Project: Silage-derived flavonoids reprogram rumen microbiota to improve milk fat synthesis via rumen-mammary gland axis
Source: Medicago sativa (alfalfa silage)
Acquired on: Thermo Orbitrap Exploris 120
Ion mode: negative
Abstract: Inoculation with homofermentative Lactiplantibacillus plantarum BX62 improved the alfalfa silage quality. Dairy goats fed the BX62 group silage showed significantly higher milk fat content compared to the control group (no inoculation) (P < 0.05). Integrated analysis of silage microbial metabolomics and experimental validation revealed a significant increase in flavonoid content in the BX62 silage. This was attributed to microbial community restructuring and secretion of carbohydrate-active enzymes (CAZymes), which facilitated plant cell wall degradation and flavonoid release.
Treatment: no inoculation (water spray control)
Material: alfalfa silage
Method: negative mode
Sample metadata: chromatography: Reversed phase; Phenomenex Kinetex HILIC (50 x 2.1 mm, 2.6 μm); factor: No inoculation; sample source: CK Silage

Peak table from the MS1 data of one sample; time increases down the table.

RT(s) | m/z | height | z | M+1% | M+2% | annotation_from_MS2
189 | 261.133 | 1.0e7 | - | - | - | C12H21O6-
189 | 526.120 | 7.8e6 | 2 | 54 | - |
190 | 317.113 | 1.5e7 | 1 | 17 | - | C16H17N2O5-
190 | 428.084 | 8.4e7 | 2 | 44 | - |
190 | 229.143 | 5.4e7 | 1 | 14 | - | C12H21O4-
190 | 857.175 | 5.3e7 | 1 | 44 | 13 |
190 | 551.139 | 8.2e6 | 1 | 27 | - | C25H27O14-
190 | 501.094 | 1.7e8 | 2 | 50 | - |
190 | 513.196 | 5.4e7 | 1 | 27 | 6 | C24H33O12-
190 | 1003.196 | 1.4e7 | 1 | 54 | 17 |
190 | 292.121 | 1.4e7 | 1 | 12 | - | C12H22NO5S-
191 | 451.065 | 1.4e7 | 1 | 29 | - | C23H15O10-
191 | 583.216 | 1.9e7 | 1 | 35 | - |
191 | 283.084 | 1.3e7 | 1 | 12 | - | C10H19O7S-
191 | 217.144 | 1.2e7 | 1 | 11 | - | C11H21O4-
191 | 447.091 | 1.1e7 | 1 | 24 | 7 |
191 | 585.232 | 8.9e6 | 1 | 36 | - |
192 | 89.024 | 7.6e7 | - | - | - | C3H5O3-
192 | 185.081 | 2.0e7 | 1 | 10 | - | C9H13O4-
192 | 399.078 | 1.2e7 | 2 | 46 | - |
192 | 563.138 | 1.1e7 | 1 | 30 | 6 | C26H27O14-
192 | 403.159 | 1.1e7 | 1 | 17 | - | C18H27O10-
192 | 421.055 | 1.0e7 | 1 | 22 | - | C22H13O9-
193 | 287.149 | 3.7e8 | 1 | 16 | 2 | C14H23O6-
193 | 973.185 | 1.2e7 | 1 | 52 | - |
193 | 437.050 | 1.0e7 | 1 | 25 | - | C22H13O10-
193 | 736.331 | 8.6e6 | 2 | 61 | - |
193 | 486.089 | 1.4e8 | 2 | 47 | - |
193 | 281.138 | 1.1e7 | 1 | 18 | - | C15H21O5-
193 | 373.128 | 9.3e6 | 1 | 24 | - | C20H21O7-
193 | 334.168 | 1.9e7 | 1 | 16 | 4 | C15H28NO5S-
193 | 632.284 | 1.2e7 | 2 | 62 | - |
194 | 241.107 | 2.3e7 | 1 | 12 | - |
194 | 567.133 | 8.0e6 | 1 | 30 | - | C25H27O15-
194 | 231.123 | 3.6e7 | 1 | 12 | - | C11H19O5-
194 | 373.149 | 9.1e6 | 1 | 17 | - |
194 | 413.078 | 9.0e7 | 2 | 41 | - |
194 | 827.164 | 4.7e7 | 1 | 41 | 13 |
194 | 329.090 | 2.8e7 | 1 | 13 | 4 |
194 | 176.068 | 1.5e7 | 1 | 9 | - |
194 | 403.175 | 1.3e7 | 1 | 26 | - | C22H27O7-
194 | 216.123 | 1.1e7 | 1 | 9 | - | C10H18NO4-
194 | 559.256 | 9.1e6 | 2 | 62 | - |
194 | 320.099 | 7.7e6 | 2 | 38 | - |
195 | 121.029 | 4.5e8 | 1 | 7 | - |
195 | 641.206 | 2.6e7 | 1 | 31 | 8 | C29H37O16-
195 | 353.101 | 8.8e6 | 1 | 22 | - |
195 | 319.084 | 8.0e6 | 1 | 19 | - |
195 | 521.128 | 2.8e8 | 1 | 27 | 6 | C24H25O13-
195 | 179.034 | 2.9e7 | 1 | 10 | - | C9H7O4-
195 | 359.206 | 1.4e7 | - | - | - | C18H31O7-
195 | 248.131 | 1.4e7 | 1 | 14 | - | C11H22NO3S-
195 | 809.300 | 8.9e6 | 1 | 45 | - |
196 | 229.143 | 3.0e7 | 1 | 15 | - | C12H21O4-
196 | 591.133 | 8.6e7 | 1 | 29 | 7 | C27H28O15 [M-H]-
196 | 295.063 | 8.2e6 | 2 | 30 | - |
197 | 398.073 | 9.2e7 | 2 | 42 | - |
197 | 581.201 | 8.6e6 | 1 | 33 | - | C31H33O11-
197 | 289.034 | 1.4e7 | 1 | 15 | - | C14H9O7-
197 | 411.131 | 2.0e8 | 1 | 19 | 3 |
197 | 614.249 | 2.4e7 | 1 | 39 | 10 |
197 | 797.154 | 2.1e7 | 1 | 42 | - |
198 | 317.196 | 1.7e7 | 1 | 19 | - | C16H29O6-
198 | 401.159 | 1.7e7 | 1 | 24 | - | C22H25O7-
198 | 661.249 | 8.6e6 | - | - | - |
198 | 231.159 | 1.4e8 | 1 | 13 | 1 | C12H23O4-
199 | 187.097 | 1.4e8 | 1 | 10 | 1 | Azelaic acid, C9H16O4 [M-H]-
199 | 537.123 | 1.1e8 | 1 | 27 | 6 | C24H25O14-
199 | 352.175 | 3.8e7 | 1 | 19 | 2 |
199 | 501.159 | 1.5e7 | 1 | 24 | 6 | C22H29O13-
199 | 267.159 | 1.2e7 | 1 | 16 | - | C15H23O4-
199 | 471.084 | 4.9e7 | 2 | 50 | - |
199 | 245.138 | 3.5e7 | 1 | 14 | - | C12H21O5-
199 | 479.099 | 1.7e7 | 2 | 43 | - |
199 | 583.199 | 1.5e7 | 1 | 28 | 7 |
199 | 250.107 | 8.7e6 | 1 | 15 | - |
199 | 243.123 | 1.9e8 | 1 | 13 | 1 |
199 | 771.211 | 3.2e7 | 1 | 42 | 15 | C37H39O18-
199 | 301.034 | 2.0e7 | 1 | 18 | - |
200 | 655.305 | 7.6e6 | 2 | 66 | - |
200 | 329.159 | 2.0e7 | 1 | 19 | - | C16H25O7-
201 | 173.117 | 9.8e7 | 1 | 11 | - | C9H17O3-
201 | 343.211 | 1.2e8 | 1 | 19 | - | C18H31O6-
201 | 363.074 | 1.1e8 | 1 | 16 | 3 | C14H19O9S-
201 | 185.117 | 2.1e7 | 1 | 12 | - | C10H17O3-
201 | 273.170 | 1.6e7 | 1 | 14 | - |
202 | 582.277 | 3.0e7 | 2 | 64 | - |
202 | 341.195 | 1.3e7 | 1 | 19 | - | C18H29O6-
202 | 241.107 | 8.5e6 | 1 | 15 | - | C12H17O5-
202 | 263.128 | 8.3e6 | 1 | 17 | - |
202 | 641.206 | 7.8e6 | 1 | 32 | 8 | C29H37O16-
203 | 598.254 | 2.7e7 | 1 | 38 | 10 |
203 | 536.253 | 1.9e7 | 2 | 53 | - |
203 | 517.191 | 1.7e7 | 1 | 25 | 6 | C23H33O13-
203 | 551.258 | 1.5e8 | 2 | 58 | - |
203 | 383.068 | 3.4e7 | 2 | 39 | - |
203 | 347.076 | 2.0e7 | 1 | 17 | - | C17H15O8-
203 | 531.207 | 1.6e7 | 1 | 26 | 5 | C24H35O13-
203 | 283.060 | 7.7e6 | 1 | 17 | - |
204 | 413.078 | 3.3e7 | 2 | 40 | - |
204 | 121.029 | 2.7e7 | - | - | - |
204 | 463.225 | 1.7e7 | 2 | 56 | - |
204 | 478.230 | 1.0e8 | 2 | 49 | - |
205 | 589.284 | 5.0e7 | 2 | 63 | - |
205 | 231.159 | 2.3e7 | 1 | 13 | - | C12H23O4-
205 | 827.165 | 1.0e7 | 1 | 39 | 14 |
205 | 559.274 | 1.0e7 | 2 | 60 | - |
205 | 957.466 | 9.9e6 | 1 | 53 | 19 |
205 | 663.227 | 9.0e6 | 1 | 35 | 10 |
205 | 253.049 | 1.5e7 | 1 | 18 | - |
205 | 427.126 | 1.3e7 | 1 | 18 | - |
205 | 516.256 | 9.8e6 | 2 | 55 | - |
205 | 574.279 | 7.2e7 | 2 | 63 | - |
205 | 121.029 | 6.6e7 | 1 | 7 | - |
205 | 193.050 | 5.7e7 | 1 | 12 | - |
205 | 299.185 | 2.0e7 | 1 | 17 | - | C16H27O5-
205 | 331.045 | 1.5e7 | 1 | 18 | - |
206 | 315.050 | 3.1e8 | 1 | 17 | 2 |
206 | 267.123 | 9.0e7 | 1 | 16 | 2 | C14H19O5-
206 | 223.133 | 3.0e7 | 1 | 14 | - | C13H19O3-
206 | 229.143 | 1.3e7 | - | - | - | C12H21O4-
206 | 345.227 | 5.0e7 | 1 | 19 | 2 |
206 | 329.029 | 1.2e7 | 1 | 16 | - | C16H9O8-
206 | 225.112 | 2.3e7 | 1 | 12 | - |
206 | 285.075 | 1.2e7 | 1 | 18 | - |
207 | 245.138 | 1.7e7 | 1 | 13 | - | C12H21O5-
207 | 667.222 | 9.6e6 | 1 | 35 | - |
207 | 501.251 | 3.4e7 | 2 | 51 | - |
207 | 582.258 | 1.2e7 | 1 | 39 | 9 |
207 | 301.034 | 5.4e7 | 1 | 17 | 2 |
207 | 943.487 | 9.8e6 | 1 | 55 | 17 | C47H75O19-
208 | 411.131 | 9.7e7 | 1 | 19 | 3 |
208 | 269.138 | 3.9e7 | 1 | 17 | - | C14H21O5-
208 | 399.164 | 1.7e7 | 1 | 21 | - |
208 | 333.107 | 8.1e6 | - | - | - |
208 | 299.018 | 1.9e7 | - | - | - |
208 | 558.266 | 1.6e7 | 2 | 56 | - |
208 | 303.216 | 1.2e7 | 1 | 19 | - | C16H31O5-
208 | 587.081 | 8.6e6 | 1 | 32 | - |
209 | 493.235 | 9.0e6 | 2 | 51 | - |
209 | 285.039 | 6.2e8 | 1 | 17 | 2 |
209 | 571.086 | 1.0e8 | 1 | 33 | 8 | C30H19O12-
209 | 629.258 | 1.6e7 | 1 | 34 | - |
209 | 398.073 | 4.5e7 | 2 | 41 | - |
209 | 566.282 | 1.0e7 | 2 | 63 | - |
210 | 581.287 | 7.4e7 | 2 | 64 | - |
210 | 785.226 | 1.2e7 | 1 | 41 | 13 |
210 | 269.175 | 9.0e6 | 1 | 17 | - | C15H25O4-
210 | 485.237 | 7.9e6 | 2 | 50 | - |
210 | 341.089 | 8.2e7 | 1 | 14 | 4 |
210 | 797.154 | 1.5e7 | 1 | 39 | 12 |
210 | 574.258 | 1.2e7 | 2 | 60 | - |
210 | 615.112 | 1.9e7 | 1 | 37 | 10 |
210 | 513.159 | 1.3e7 | 1 | 24 | - |
211 | 227.128 | 9.6e7 | 1 | 14 | 1 | C12H19O4-
211 | 243.123 | 1.5e7 | 1 | 15 | - | C12H19O5-
211 | 229.143 | 5.3e7 | 1 | 13 | - |
211 | 722.133 | 1.9e7 | 1 | 33 | 13 |
211 | 508.239 | 1.2e7 | 2 | 53 | - |
211 | 559.216 | 1.1e7 | 1 | 31 | - |
212 | 329.065 | 1.2e9 | 1 | 19 | 3 |
212 | 659.138 | 2.8e8 | 1 | 38 | 9 |
212 | 695.114 | 8.5e7 | 1 | 38 | 36 | C34H28ClO14-
212 | 314.041 | 1.1e7 | - | - | - |
212 | 392.060 | 2.0e7 | 1 | 18 | 4 | C17H14NO10-
212 | 397.203 | 9.7e7 | 2 | 47 | - |
212 | 495.188 | 3.0e7 | 1 | 25 | 4 |
212 | 149.060 | 3.0e7 | 1 | 9 | - | C9H9O2-
212 | 795.414 | 2.0e7 | 1 | 54 | 27 |
212 | 428.221 | 1.2e7 | 2 | 52 | - |
213 | 201.112 | 8.1e7 | 1 | 11 | - |
213 | 508.258 | 2.7e7 | 2 | 58 | - |
213 | 413.147 | 1.0e7 | 1 | 19 | - |
213 | 269.138 | 3.6e7 | 1 | 16 | - | C14H21O5-
213 | 384.237 | 8.7e6 | 1 | 22 | - | C20H34NO6-
214 | 271.060 | 3.1e7 | 1 | 16 | - |
214 | 345.060 | 1.0e7 | 1 | 20 | - | C17H13O8-
214 | 667.223 | 1.3e7 | 1 | 36 | - |
214 | 383.068 | 1.2e7 | 2 | 40 | - |
214 | 373.055 | 9.6e6 | 1 | 21 | - | C18H13O9-
215 | 629.128 | 3.6e7 | 1 | 40 | 10 |
215 | 665.104 | 1.4e7 | 1 | 36 | 38 |
215 | 681.144 | 8.7e6 | 1 | 38 | - |
215 | 301.201 | 2.1e7 | 1 | 21 | - |
215 | 594.258 | 1.3e7 | 2 | 70 | - |
215 | 223.133 | 8.0e6 | 1 | 13 | - | C13H19O3-
215 | 267.123 | 4.4e7 | 1 | 16 | 2 | C14H19O5-
216 | 299.055 | 9.0e8 | 1 | 17 | 2 |
216 | 599.117 | 1.4e8 | 1 | 35 | 8 |
216 | 635.094 | 4.0e7 | 1 | 36 | 35 |
216 | 507.251 | 1.6e7 | 2 | 52 | - |
216 | 435.229 | 1.5e7 | 2 | 47 | - |
216 | 284.031 | 1.3e7 | - | - | - |
216 | 255.159 | 1.1e7 | 1 | 16 | - | C14H23O4-
216 | 335.031 | 1.0e7 | 1 | 22 | 34 |
216 | 245.138 | 2.5e7 | 1 | 12 | - | C12H21O5-
216 | 362.050 | 1.3e7 | 1 | 20 | - |
216 | 442.243 | 9.3e6 | 1 | 26 | - | C22H36NO8-
217 | 615.112 | 1.8e7 | 1 | 36 | 8 |
217 | 315.050 | 9.3e7 | 1 | 17 | 2 | C16H11O7-
217 | 420.224 | 1.3e7 | 2 | 54 | - |
217 | 781.435 | 1.8e7 | 1 | 47 | 13 |
217 | 413.216 | 1.4e7 | 2 | 52 | - |
217 | 313.034 | 1.2e7 | - | - | - | C16H9O7-
218 | 115.076 | 4.2e7 | 1 | 7 | - |
218 | 569.107 | 1.6e7 | 1 | 39 | - |
218 | 273.169 | 8.6e6 | 1 | 16 | - | C14H25O5-
218 | 605.083 | 7.8e6 | - | - | - |
218 | 585.102 | 1.9e7 | 1 | 33 | - |
218 | 493.235 | 1.7e7 | 2 | 51 | - |
218 | 264.123 | 7.8e6 | 1 | 19 | - |
218 | 331.044 | 1.7e7 | 1 | 9 | - |
218 | 591.242 | 1.0e7 | 2 | 76 | - |
218 | 601.096 | 7.7e6 | 1 | 36 | - |
219 | 269.044 | 1.3e9 | 1 | 16 | 2 |
219 | 539.096 | 5.9e7 | 1 | 33 | 7 |
219 | 763.287 | 9.0e6 | 2 | 111 | - |
219 | 555.091 | 1.2e8 | 1 | 33 | 8 |
219 | 303.216 | 2.1e7 | 1 | 19 | - | C16H31O5-
219 | 283.024 | 2.1e7 | - | - | - | C15H7O6-
219 | 375.074 | 2.1e7 | 1 | 21 | - | C15H19O9S-
219 | 771.284 | 1.1e7 | 2 | 82 | - |
219 | 285.039 | 1.2e9 | 1 | 16 | 2 |
219 | 571.086 | 8.2e7 | 1 | 32 | 7 |
219 | 301.034 | 3.5e7 | 1 | 18 | - |
219 | 591.068 | 1.1e7 | 1 | 32 | 39 |
219 | 607.062 | 8.3e6 | 1 | 28 | 35 |
220 | 199.133 | 2.0e7 | 1 | 12 | - | C11H19O3-
220 | 698.255 | 1.1e7 | 2 | 78 | - |
221 | 267.029 | 2.0e7 | 1 | 16 | - |
221 | 420.206 | 2.4e7 | 2 | 44 | - |
221 | 211.133 | 1.2e7 | 1 | 13 | - |
222 | 323.185 | 1.8e7 | 1 | 19 | - | C18H27O5-
222 | 927.452 | 8.7e6 | 1 | 52 | 18 |
222 | 427.232 | 2.5e7 | 2 | 53 | - |
223 | 795.451 | 1.4e7 | 1 | 46 | 13 |
223 | 191.070 | 8.3e6 | 1 | 14 | - |
223 | 435.229 | 9.4e6 | 2 | 46 | - |
223 | 811.445 | 9.0e6 | 1 | 46 | - |
224 | 327.216 | 8.2e8 | 1 | 20 | 2 |
224 | 655.440 | 8.6e7 | 1 | 40 | - | C36H63O10-
224 | 363.193 | 4.2e7 | 1 | 21 | 30 |
224 | 215.128 | 3.3e7 | 1 | 12 | - | C11H19O4-
224 | 390.212 | 2.5e7 | 1 | 18 | - |
224 | 377.159 | 1.4e8 | 1 | 22 | 3 | C20H25O7-
224 | 347.242 | 1.0e7 | 1 | 24 | - | C18H35O6-
225 | 957.503 | 2.7e7 | 1 | 52 | 19 |
225 | 441.211 | 8.0e6 | 1 | 24 | - |
225 | 429.081 | 1.8e7 | 1 | 22 | 4 | C21H17O10-
226 | 201.149 | 1.7e7 | 1 | 12 | - |
226 | 497.204 | 1.4e7 | - | - | - | C21H37O11S-
226 | 470.232 | 9.4e6 | 2 | 52 | - |
227 | 495.189 | 9.7e6 | - | - | - |
227 | 971.984 | 1.2e7 | 2 | 162 | - |
228 | 485.237 | 7.0e7 | 2 | 53 | - |
228 | 971.482 | 3.4e7 | 1 | 57 | 15 |
228 | 325.201 | 3.1e7 | 1 | 20 | - | C18H29O5-
228 | 399.070 | 1.6e8 | 1 | 22 | 4 | C20H15O9-
228 | 331.248 | 1.7e7 | 1 | 20 | - |
228 | 277.034 | 1.4e7 | 1 | 15 | - | C13H9O7-
228 | 227.128 | 1.3e8 | 1 | 13 | 1 |
228 | 183.138 | 3.7e7 | 1 | 12 | - |
229 | 619.383 | 3.0e7 | 1 | 41 | 8 | C35H55O9-
229 | 413.216 | 1.0e7 | 2 | 44 | - |
229 | 269.081 | 1.0e7 | 1 | 17 | - |
229 | 955.487 | 8.8e6 | 1 | 63 | - |
230 | 412.208 | 1.3e7 | 2 | 50 | - |
230 | 213.149 | 1.3e8 | 1 | 13 | 1 |
230 | 215.128 | 2.7e7 | 1 | 13 | - | C11H19O4-
230 | 825.425 | 2.0e7 | 1 | 47 | 16 |
230 | 361.164 | 1.2e7 | 1 | 21 | - | C20H25O6-
230 | 197.117 | 1.0e7 | 1 | 13 | - |
231 | 301.201 | 1.0e7 | 1 | 17 | - | C16H29O5-
231 | 377.159 | 7.3e7 | 1 | 21 | 3 | C20H25O7-
231 | 665.388 | 2.7e7 | 1 | 39 | - |
231 | 657.456 | 1.5e7 | 1 | 42 | - |
231 | 392.227 | 1.0e7 | 1 | 18 | - |
231 | 329.232 | 3.1e8 | 1 | 20 | 3 |
231 | 339.179 | 3.8e7 | 2 | 38 | - |
231 | 707.398 | 2.2e7 | 1 | 39 | 12 | C38H59O12-
231 | 659.471 | 2.1e7 | 1 | 39 | 9 |
231 | 365.208 | 2.1e7 | 1 | 20 | 32 |
231 | 679.367 | 1.3e7 | 1 | 40 | 11 | C36H55O12-
231 | 815.477 | 1.1e7 | 1 | 46 | 15 |
231 | 199.133 | 8.8e6 | 1 | 12 | - |
232 | 811.446 | 9.6e6 | 1 | 44 | - | C42H67O15-
232 | 285.206 | 2.6e7 | 1 | 20 | - |
232 | 278.139 | 2.3e7 | 1 | 18 | - | C15H20NO4-
232 | 669.419 | 1.1e8 | 1 | 39 | 10 | C36H61O11-
232 | 287.221 | 8.4e7 | 1 | 18 | 2 | C16H31O4-
232 | 332.190 | 5.8e7 | 2 | 42 | - |
232 | 299.055 | 1.5e7 | 1 | 18 | - |
234 | 307.190 | 6.8e7 | - | - | - |
234 | 329.222 | 1.1e7 | 1 | 14 | - |
234 | 195.138 | 1.5e7 | 1 | 13 | - |
235 | 229.143 | 1.2e8 | 1 | 13 | 1 | C12H21O4-
235 | 225.149 | 3.3e7 | 1 | 15 | - | C13H21O3-
235 | 239.128 | 3.8e7 | 1 | 14 | - | C13H19O4-
235 | 312.123 | 1.1e7 | 1 | 21 | - | C18H18NO4-
235 | 223.133 | 4.9e7 | 1 | 14 | - | C13H19O3-
235 | 521.248 | 1.8e7 | 2 | 59 | - |
235 | 499.253 | 1.6e7 | 2 | 55 | - |
236 | 309.206 | 6.4e7 | 1 | 20 | 2 |
236 | 305.175 | 3.4e7 | 1 | 19 | - | C18H25O4-
236 | 308.194 | 1.4e7 | - | - | - |
236 | 403.305 | 1.4e7 | 1 | 23 | - | C22H43O6-
236 | 440.300 | 1.4e7 | 1 | 26 | - | C24H42NO6-
236 | 343.105 | 8.4e6 | 1 | 13 | - |
236 | 957.505 | 1.0e7 | 1 | 51 | 22 |
236 | 399.237 | 8.8e6 | 1 | 23 | - | C21H35O7-
237 | 507.232 | 3.6e7 | 2 | 52 | - |
237 | 649.393 | 1.3e7 | 1 | 45 | - | C36H57O10-
237 | 955.447 | 1.1e7 | 1 | 55 | - |
237 | 477.222 | 1.0e7 | 2 | 53 | - |
237 | 329.232 | 1.7e8 | 1 | 20 | - |
237 | 215.164 | 2.3e7 | 1 | 14 | - | C12H23O3-
237 | 283.060 | 1.0e7 | 1 | 20 | - |
237 | 365.208 | 8.5e6 | - | - | - |
237 | 392.227 | 7.8e6 | 1 | 16 | - |
238 | 433.214 | 1.3e7 | 2 | 47 | - |
238 | 548.253 | 1.5e7 | 2 | 58 | - |
238 | 331.248 | 4.2e7 | 1 | 20 | 3 |
238 | 241.143 | 3.2e7 | 1 | 14 | - | C13H21O4-
238 | 374.289 | 1.5e7 | 1 | 22 | - | C20H40NO5-
238 | 426.224 | 1.4e7 | 2 | 49 | - |
239 | 813.461 | 9.8e6 | 1 | 43 | - |
239 | 311.185 | 4.2e7 | 1 | 19 | 2 |
239 | 667.403 | 2.3e7 | 1 | 56 | - | C36H59O11-
239 | 311.221 | 6.0e7 | 1 | 20 | 2 | C18H31O4-
239 | 369.227 | 1.3e7 | 1 | 20 | - | C20H33O6-
239 | 401.253 | 9.5e6 | 1 | 24 | - |
239 | 503.336 | 8.6e6 | 1 | 31 | - |
240 | 665.424 | 4.5e7 | 1 | 40 | 6 | C37H61O10-
240 | 243.065 | 3.9e7 | 1 | 15 | 1 | C14H11O4-
240 | 641.380 | 1.4e7 | 1 | 39 | 36 |
241 | 307.190 | 7.3e7 | 1 | 20 | 2 |
241 | 663.373 | 2.6e7 | 1 | 40 | - |
241 | 289.180 | 1.9e7 | 1 | 19 | - | C18H25O3-
242 | 229.143 | 2.0e7 | 1 | 13 | - |
242 | 331.182 | 8.7e6 | 2 | 38 | - |
242 | 315.159 | 5.2e7 | 1 | 22 | 2 |
242 | 89.024 | 6.0e7 | - | - | - | C3H5O3-
243 | 313.237 | 3.2e7 | 1 | 19 | 2 |
244 | 89.024 | 5.9e7 | - | - | - | C3H5O3-
244 | 281.044 | 3.2e7 | 1 | 19 | 2 | C16H9O5-
244 | 469.224 | 1.4e7 | 2 | 56 | - |
246 | 679.440 | 5.4e7 | 1 | 39 | 10 | C38H63O10-
246 | 649.393 | 2.3e7 | 1 | 38 | - |
246 | 655.396 | 2.0e7 | 1 | 41 | 35 |
246 | 682.415 | 1.2e7 | 1 | 37 | 9 |
246 | 651.409 | 1.5e7 | 1 | 38 | - | C36H59O10-
247 | 484.230 | 3.7e7 | 2 | 54 | - |
247 | 396.195 | 1.2e7 | 2 | 45 | - |
248 | 487.341 | 1.7e7 | 1 | 32 | - | C30H47O5-
248 | 239.128 | 1.1e7 | 1 | 12 | - |
248 | 647.378 | 1.4e7 | 1 | 39 | - | C36H55O10-
249 | 89.024 | 6.0e7 | - | - | - | C3H5O3-
249 | 415.268 | 2.6e7 | 1 | 25 | 4 | C22H39O7-
249 | 305.175 | 1.4e7 | 1 | 21 | - | C18H25O4-
249 | 549.378 | 8.0e6 | 1 | 40 | - |
249 | 531.367 | 7.7e6 | 1 | 35 | - | C32H51O6-
249 | 653.424 | 1.1e8 | 1 | 39 | 10 |
249 | 315.253 | 2.7e7 | 1 | 19 | - |
249 | 553.409 | 1.1e7 | 1 | 33 | 7 | C32H57O7-
250 | 143.107 | 1.0e7 | 1 | 9 | - |
250 | 411.201 | 3.1e7 | 2 | 47 | - |
250 | 823.409 | 2.0e7 | 1 | 47 | 13 |
250 | 369.121 | 1.1e7 | 1 | 20 | - | C14H25O9S-
251 | 345.182 | 2.5e7 | 1 | 18 | 29 |
251 | 293.175 | 3.3e7 | 1 | 18 | 3 |
251 | 291.195 | 1.1e7 | 1 | 21 | - | C18H27O3-
251 | 309.206 | 4.1e8 | 1 | 20 | - | C18H29O4-
251 | 297.039 | 3.0e7 | 1 | 19 | 2 |
251 | 251.164 | 7.8e6 | 1 | 20 | - |
252 | 243.159 | 1.5e7 | 1 | 15 | - | C13H23O4-
252 | 827.440 | 1.1e7 | 1 | 48 | 18 | C42H67O16-
252 | 253.180 | 9.4e6 | 1 | 16 | - |
252 | 413.216 | 8.8e6 | 2 | 49 | - |
252 | 311.221 | 3.4e8 | 1 | 20 | 2 |
252 | 663.372 | 9.5e6 | 1 | 38 | - | C36H55O11-
252 | 528.237 | 9.2e6 | 2 | 64 | - |
253 | 347.198 | 2.2e7 | 1 | 19 | 31 |
253 | 621.434 | 7.7e6 | 1 | 37 | - |
254 | 285.206 | 9.5e6 | 1 | 17 | - | C16H29O4-
254 | 325.201 | 1.7e7 | 1 | 20 | - |
254 | 255.159 | 1.1e7 | 1 | 16 | - | C14H23O4-
255 | 307.190 | 9.2e7 | 1 | 20 | - | C18H27O4-
255 | 417.284 | 1.1e7 | 1 | 25 | - |
256 | 651.409 | 7.1e7 | 1 | 39 | - |
256 | 647.378 | 8.4e6 | - | - | - | C36H55O10-
257 | 391.224 | 8.8e6 | 1 | 28 | 36 |
257 | 939.493 | 7.9e6 | 1 | 53 | - |
258 | 911.497 | 9.5e7 | 1 | 52 | 17 |
258 | 315.253 | 5.3e7 | 1 | 20 | 2 | C18H35O4-
258 | 661.357 | 1.7e7 | 1 | 39 | - | C36H53O11-
258 | 947.473 | 1.1e7 | 1 | 56 | 52 |
258 | 330.175 | 2.1e7 | 2 | 43 | - |
259 | 801.432 | 1.2e7 | 2 | 94 | - |
259 | 485.074 | 7.4e7 | 1 | 23 | 4 | C20H21O12S-
260 | 977.482 | 3.0e7 | 1 | 55 | 48 |
